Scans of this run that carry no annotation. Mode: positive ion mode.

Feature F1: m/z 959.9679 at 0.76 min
strong (>30%): 959.959
medium (5-30%): 958.000 922.014 404.976 956.743 467.928 825.810 957.695
weak (<5%): 191.113 737.375 957.819

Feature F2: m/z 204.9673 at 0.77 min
strong (>30%): 188.070
medium (5-30%): 146.066 189.072 179.005 118.050 147.064 144.082
weak (<5%): 188.204

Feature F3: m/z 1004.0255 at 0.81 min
strong (>30%): 943.996 945.021
medium (5-30%): 945.994 944.975 943.858 267.071 921.999 706.022 748.967 397.874 641.760 923.001 702.641 649.819 902.012 943.904
weak (<5%): 566.894

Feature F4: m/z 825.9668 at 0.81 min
strong (>30%): 825.972
medium (5-30%): 693.839 450.960 622.041 471.898 472.825 245.937 247.889 581.948 336.990 205.096 696.940 469.930 477.113 378.896 467.923 269.076 495.834 605.992 695.935 565.933 582.897

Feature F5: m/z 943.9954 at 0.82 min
strong (>30%): 943.998
medium (5-30%): 565.948 677.987 349.961 940.969 468.110
weak (<5%): 339.012 731.779 935.262 815.799 551.924

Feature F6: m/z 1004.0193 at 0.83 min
strong (>30%): 943.994
medium (5-30%): 945.033 943.881 657.931 441.998 267.078 810.769
weak (<5%): 944.164 308.145 945.991 945.860 887.281 441.306 948.217 947.580

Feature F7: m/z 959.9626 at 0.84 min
strong (>30%): 959.972
medium (5-30%): 957.985 480.480 902.028 881.981 580.720 758.124 812.866 267.079 321.915 821.804 571.841 696.729 664.753 711.960

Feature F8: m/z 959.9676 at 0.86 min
strong (>30%): 959.964
medium (5-30%): 424.485 640.936 957.997 237.113 565.962 565.922 901.988 558.747 949.373 789.603 957.810 583.525 825.967 246.877
weak (<5%): 769.947 453.928 957.868

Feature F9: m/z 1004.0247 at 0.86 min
strong (>30%): 943.988
medium (5-30%): 944.986 327.228 946.031 674.070 657.962 809.561 342.883 624.735 679.011 83.021 510.949
weak (<5%): 839.603 442.779 944.867 770.428 541.699

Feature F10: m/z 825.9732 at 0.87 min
strong (>30%): 581.930 228.886 822.012 583.949 245.893 243.749 351.919 205.107 321.925 693.985 255.916 337.895 545.951 823.000 375.922 693.892 768.804 476.837 380.882
medium (5-30%): 622.043 673.616 262.889

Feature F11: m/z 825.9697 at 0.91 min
strong (>30%): 825.966
medium (5-30%): 693.938 228.910 175.985 469.916 268.871 537.242 694.926 232.915 334.902 205.070 247.885 596.848 644.001 337.890 673.910 245.883 262.111 539.912 622.026 352.937 378.896

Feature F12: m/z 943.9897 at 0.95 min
strong (>30%): 943.989
medium (5-30%): 349.145 265.137 525.945 942.028
weak (<5%): 860.033 657.979 678.893 489.882 442.482 565.969 325.013 789.977 185.121 302.354 768.035

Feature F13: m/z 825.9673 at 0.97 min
strong (>30%): 825.963
medium (5-30%): 245.898 523.958 146.897 265.884 351.955 752.768 431.924 228.911 693.953 584.872 590.982 603.962 621.996 477.892 623.057 689.964
weak (<5%): 823.030 724.968 350.869 694.917 391.930

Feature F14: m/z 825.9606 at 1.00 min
strong (>30%): 825.968
medium (5-30%): 337.897 469.913 355.899 339.895 323.022 693.964 695.914 789.987 824.226 490.913 645.923 639.041 449.905 335.906 498.955 272.936 581.937 592.075
weak (<5%): 427.956 712.932 247.005

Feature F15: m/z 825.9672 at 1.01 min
strong (>30%): 825.965
medium (5-30%): 581.920 333.979 245.895 368.895 529.886 541.943 290.006 348.976 719.065 357.915 431.920 579.964 623.047 581.953 494.704 694.928 263.908 234.224 583.926 693.924 364.946

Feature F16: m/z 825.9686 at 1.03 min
strong (>30%): 825.961
medium (5-30%): 693.958 245.897 449.845 738.077 227.934 471.926 263.906 355.891 451.910 212.908 567.998 581.921 821.992 695.943 326.948 248.896 505.153 583.933 258.954 375.918 800.286

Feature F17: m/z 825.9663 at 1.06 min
strong (>30%): 825.959 228.921
medium (5-30%): 693.954 263.908 469.923 581.920 205.094 824.027 471.922 581.963 583.923 227.920 622.034 470.919 789.992 821.997 565.090 567.891 729.733
weak (<5%): 376.900

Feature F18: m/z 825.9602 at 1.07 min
strong (>30%): 825.971 245.879
medium (5-30%): 243.873 322.853 390.950 209.073 254.920 622.017 427.911 469.927 467.946 657.882 727.058 711.071 628.206 711.956 315.931 583.958 265.898 471.915 693.953 822.808

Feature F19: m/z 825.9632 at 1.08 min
strong (>30%): 825.964 357.900
medium (5-30%): 413.929 449.914 581.923 711.924 248.928 377.933 695.959 589.092 294.903 580.946 247.893 355.916 321.950 451.917 269.917 543.985 583.937 602.965 582.526
weak (<5%): 321.139

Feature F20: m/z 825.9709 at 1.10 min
strong (>30%): 825.972
medium (5-30%): 693.968 622.054 250.896 189.000 822.035 205.101 592.941 469.916 298.909 335.906 675.971 823.019 693.929 733.051
weak (<5%): 336.895 505.023 569.918 583.958 649.015 506.830 687.253

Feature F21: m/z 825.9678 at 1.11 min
strong (>30%): 825.973
medium (5-30%): 471.920 821.999 263.899 268.885 202.760 319.921 271.933 358.907 336.885 792.047 264.886 256.917 266.882 622.027 693.945 248.901 247.887 357.889 264.124 337.894 581.827

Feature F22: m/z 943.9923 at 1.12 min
strong (>30%): 943.997
medium (5-30%): 436.281
weak (<5%): 283.100 941.466 250.109 677.977 718.051 566.962 432.975 580.969 793.066 930.213 902.036

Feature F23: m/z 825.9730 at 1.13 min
strong (>30%): 825.964
medium (5-30%): 622.030 245.893 693.939 693.969 309.981 469.924 692.106 247.886 695.961 449.907 327.970 694.951 670.011 335.900 823.975 690.997 822.039 581.894 702.679
weak (<5%): 263.943

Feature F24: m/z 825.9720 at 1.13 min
strong (>30%): 825.963
medium (5-30%): 245.892 532.530 265.897 262.878 335.891 581.919 234.958 361.962 362.949 694.935 563.903 713.951 693.967 579.922 823.027 188.069 414.939 821.998
weak (<5%): 357.901 621.970

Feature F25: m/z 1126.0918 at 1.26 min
strong (>30%): 205.095 188.067
medium (5-30%): 922.013 189.072 206.094 923.039 156.965 159.085 227.926 666.660
weak (<5%): 160.092 430.942 801.870 789.998 995.806 763.920 639.203 921.836 600.737 652.818 1009.898 1054.965

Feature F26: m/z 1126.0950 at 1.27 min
strong (>30%): 205.096 188.070
medium (5-30%): 922.012 922.990 790.000 921.944 93.969 206.099 206.077 161.082
weak (<5%): 321.937 872.128 189.073 677.987 943.896 484.734 588.808 188.043 146.060 478.949 635.970 565.955

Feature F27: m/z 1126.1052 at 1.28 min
strong (>30%): 205.097 188.069 922.023
medium (5-30%): 206.099 245.068 159.079
weak (<5%): 791.187 789.982 206.057 678.927 790.973 921.681 923.981 565.979 207.066 566.957 1089.925 790.680 922.998 849.534 207.099 390.960

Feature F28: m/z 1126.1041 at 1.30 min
strong (>30%): 205.098 188.070
medium (5-30%): 922.003 206.097 923.024 465.133 921.901
weak (<5%): 677.986 189.066 789.986 146.060 678.990 204.064 159.088 238.956 963.078 921.541 788.816 672.486 550.888 299.933 921.608

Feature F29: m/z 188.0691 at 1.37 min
strong (>30%): 188.067
medium (5-30%): 146.060 170.052 118.061 146.960

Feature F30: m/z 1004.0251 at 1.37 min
strong (>30%): 943.997
medium (5-30%): 944.994 943.682 945.969 250.058 943.870 422.428 923.019 306.866 849.588 881.994 903.031
weak (<5%): 423.001 677.993 677.956 740.620 929.402 231.045

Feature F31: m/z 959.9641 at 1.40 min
strong (>30%): 959.960
medium (5-30%): 677.989 320.913 592.217 543.275 916.118 957.956 335.189 421.952 273.915 335.095 790.056 810.807 488.840 958.021 461.914 607.006
weak (<5%): 921.991 903.005

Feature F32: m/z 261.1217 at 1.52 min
strong (>30%): 107.048 155.084 180.009 207.101 203.076 214.937 244.149 182.981

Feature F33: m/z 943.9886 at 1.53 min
strong (>30%): 943.996
medium (5-30%): 789.965 677.974 319.915
weak (<5%): 634.079 166.049 621.973 901.999 543.951 772.037 480.472 918.104 472.925 734.957 657.971 942.129

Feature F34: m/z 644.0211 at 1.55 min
strong (>30%): 644.017
medium (5-30%): 368.949 506.181 487.166 539.297 435.195 629.308 319.214

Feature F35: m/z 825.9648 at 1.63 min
strong (>30%): 825.968
medium (5-30%): 263.901 541.198 228.923 204.877 452.718 693.943 469.932 95.007 492.046 259.943 299.919 582.930 581.935 821.985 711.887 355.907 370.884 565.165 267.887
weak (<5%): 586.947 295.926

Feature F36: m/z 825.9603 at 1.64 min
strong (>30%): 825.969
medium (5-30%): 243.896 248.922 469.924 625.349 263.912 391.824 693.815 259.943 283.102 272.935 299.924 601.904 777.204 426.413 447.919 227.925 247.894 693.920 298.112 319.921 514.113

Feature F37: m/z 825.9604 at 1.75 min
strong (>30%): 825.957 263.903
medium (5-30%): 581.939 822.007 470.884 471.923 469.921 376.895 238.963 245.892 449.921 467.911 267.004 711.923 336.896 398.803 558.735 583.929 459.952
weak (<5%): 651.976

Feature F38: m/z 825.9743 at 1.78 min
strong (>30%): 825.963
medium (5-30%): 693.960 342.917 245.900 431.941 439.948 205.083 380.891 583.940 469.917 822.002 582.940 581.932 451.941 266.880 653.031 335.089 415.997
weak (<5%): 711.974

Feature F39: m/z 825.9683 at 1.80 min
strong (>30%): 825.975
medium (5-30%): 265.916 469.938 330.957 250.119 581.932 243.896 461.992 516.001 392.044 695.916 544.108 470.892 254.927 262.880 694.923 713.966 321.924 601.201 272.937 523.715 823.001

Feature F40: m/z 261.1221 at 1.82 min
strong (>30%): 233.133 188.103 175.093 166.085 107.050 136.073 155.080 98.059 220.108
medium (5-30%): 204.113

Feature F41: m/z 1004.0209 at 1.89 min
strong (>30%): 943.991
medium (5-30%): 945.020 283.100 657.901 648.917 580.980 984.969 431.927 446.790 368.908 355.031 943.895 565.966 673.150 675.980
weak (<5%): 790.143 666.926 440.994 632.671 233.744 241.055

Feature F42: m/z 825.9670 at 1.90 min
strong (>30%): 825.965
medium (5-30%): 321.930 565.957 469.135 227.925 247.934 693.967 246.922 581.945 631.993 269.900 523.050 449.897 472.926 694.968 823.006 469.905 693.902
weak (<5%): 822.020

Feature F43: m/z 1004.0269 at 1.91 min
strong (>30%): 943.992
medium (5-30%): 944.969 802.402 447.894 922.014 463.148 945.029 908.001 943.835 379.249 567.941

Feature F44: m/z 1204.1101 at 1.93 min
strong (>30%): 283.106 944.000
medium (5-30%): 944.992 284.104 943.930 283.070 283.228 358.205 758.436 1023.916 638.786 1005.978 922.033 614.952 769.946
weak (<5%): 867.140 650.103 963.361 918.956 944.805 781.212 1202.095

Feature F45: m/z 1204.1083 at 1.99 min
strong (>30%): 283.103 943.989 284.109
medium (5-30%): 945.002 945.997 669.436 1060.906 947.312 282.754 635.976 922.005 556.221 1005.907 573.041 872.958 817.103
weak (<5%): 944.887 288.193 708.789 1003.897 1121.974 519.810

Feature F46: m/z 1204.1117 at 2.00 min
strong (>30%): 943.996 283.101 945.013
medium (5-30%): 946.010 280.093 284.121 440.927 353.017 688.995 683.131 943.838 554.988 284.101 283.032 250.314 1005.951
weak (<5%): 623.995 789.079 996.821 555.077 732.090 781.700

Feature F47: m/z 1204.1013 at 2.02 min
strong (>30%): 283.104 943.996
medium (5-30%): 284.108 944.982 283.052 943.825 279.117 710.106 443.005 1005.781 815.893 301.121
weak (<5%): 448.108 1054.158 945.999 946.982 921.981 1189.822 499.423

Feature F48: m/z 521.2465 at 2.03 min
strong (>30%): 261.121
medium (5-30%): 262.122 261.064 315.979 342.913 357.970 453.913 454.952 321.940 218.005 262.064 262.917
weak (<5%): 317.058 321.921

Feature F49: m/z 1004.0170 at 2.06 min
strong (>30%): 943.991 938.286
medium (5-30%): 945.016 321.949 883.098 164.993 570.884 944.965 943.893 717.231 944.427 946.014 337.188
weak (<5%): 607.132 922.030 860.511 944.888 890.190 922.992

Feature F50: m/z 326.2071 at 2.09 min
strong (>30%): 211.136 326.212 285.275
medium (5-30%): 213.168 308.681 246.137 168.111 229.145 199.112 166.054 183.138 268.274 259.078 255.151 285.983 215.796 167.143

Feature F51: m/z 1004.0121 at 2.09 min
strong (>30%): 943.993
medium (5-30%): 944.977 946.010 943.913 484.334 562.179 943.844 621.899 810.145 773.108 321.928 944.843 728.174 910.335 894.401 789.982
weak (<5%): 944.914

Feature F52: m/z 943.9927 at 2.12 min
strong (>30%): 943.995
medium (5-30%): 424.479 789.974 450.129 941.987 317.091 215.148 657.916 800.603 770.986 584.141
weak (<5%): 677.999 451.472 464.405 897.170

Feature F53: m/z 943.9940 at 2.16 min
strong (>30%): 943.991
medium (5-30%): 902.024 657.981 480.495 454.959 807.273 584.925 473.957 806.819 935.014 647.030
weak (<5%): 904.035 922.978 797.867 922.018

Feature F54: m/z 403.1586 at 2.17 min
strong (>30%): 403.154 147.076 244.122
medium (5-30%): 282.177 270.032 245.933 240.136 281.124 377.247

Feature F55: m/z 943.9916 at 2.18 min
strong (>30%): 943.991
medium (5-30%): 424.477 630.462 704.408 846.391 467.165 677.965 670.628 313.105 789.928 424.981 902.004
weak (<5%): 488.926 940.972 790.010 228.275 564.918 314.137 414.172 454.887 431.955 697.947

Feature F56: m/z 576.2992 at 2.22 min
strong (>30%): 314.170 217.119 235.114
medium (5-30%): 363.184 266.123 345.164 315.179 576.300 350.137 348.182 236.120 335.181 474.248 500.235 180.112 363.130 195.103 267.124 259.135 292.133 110.073 250.075

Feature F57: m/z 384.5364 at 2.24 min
strong (>30%): 266.123 217.115 363.171 155.088 110.070 249.100 300.154 127.083 183.146 215.137
medium (5-30%): 218.118 252.141 101.069 166.057 272.163 286.162 268.164 346.170 158.936 363.685 247.067 364.179

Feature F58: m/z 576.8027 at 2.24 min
strong (>30%): 217.116 314.169 266.127 315.173 363.172 294.122 500.237 235.120
medium (5-30%): 259.136 338.170 272.135 311.198 277.112 334.057 473.218 218.129 474.231 249.102 271.046 492.233 576.809 269.117

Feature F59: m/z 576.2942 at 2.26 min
strong (>30%): 314.166 217.117 235.115 573.309 176.077
medium (5-30%): 315.186 250.092 500.247 221.084 219.101 576.298 249.092 181.101 315.111 501.222 155.090 266.122 364.175 525.327 195.100 564.704 207.119

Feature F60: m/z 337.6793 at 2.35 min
strong (>30%): 244.129 143.114
medium (5-30%): 171.112 229.152 277.155 233.127 261.113 261.127 258.971 144.113 245.147 225.033 219.071 227.096 268.168 147.077 244.046 143.900
weak (<5%): 263.908

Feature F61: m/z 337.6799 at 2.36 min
strong (>30%): 244.128
medium (5-30%): 143.121 144.120 171.120 130.059 227.096 335.216 229.119 233.135 136.072 238.186 331.053 147.075 245.137
weak (<5%): 228.190 229.083

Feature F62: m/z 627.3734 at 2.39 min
strong (>30%): 244.129 627.379
medium (5-30%): 217.115 197.127 183.147 245.128 411.258 369.204 337.165 383.267 198.125 258.146 309.164 484.263 194.125 417.208 320.174 528.302 515.058 266.179 141.133 184.151

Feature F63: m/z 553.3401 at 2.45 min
strong (>30%): 553.335 244.130
medium (5-30%): 245.112 245.131 211.144 343.201 184.146 133.968 310.210 328.114 182.952 351.085
weak (<5%): 212.145 187.109 197.126 296.136 320.915 526.999 264.201 257.953 391.904 406.177

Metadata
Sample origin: Staphylococcus aureus
MS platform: maXis
Study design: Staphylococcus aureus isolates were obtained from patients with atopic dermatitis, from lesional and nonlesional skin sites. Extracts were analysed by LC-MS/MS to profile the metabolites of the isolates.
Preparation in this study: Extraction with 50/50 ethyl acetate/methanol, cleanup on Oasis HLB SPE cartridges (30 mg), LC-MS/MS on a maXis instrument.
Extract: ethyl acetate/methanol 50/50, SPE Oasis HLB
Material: bacterial isolate extract
Clinical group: atopic dermatitis
Study: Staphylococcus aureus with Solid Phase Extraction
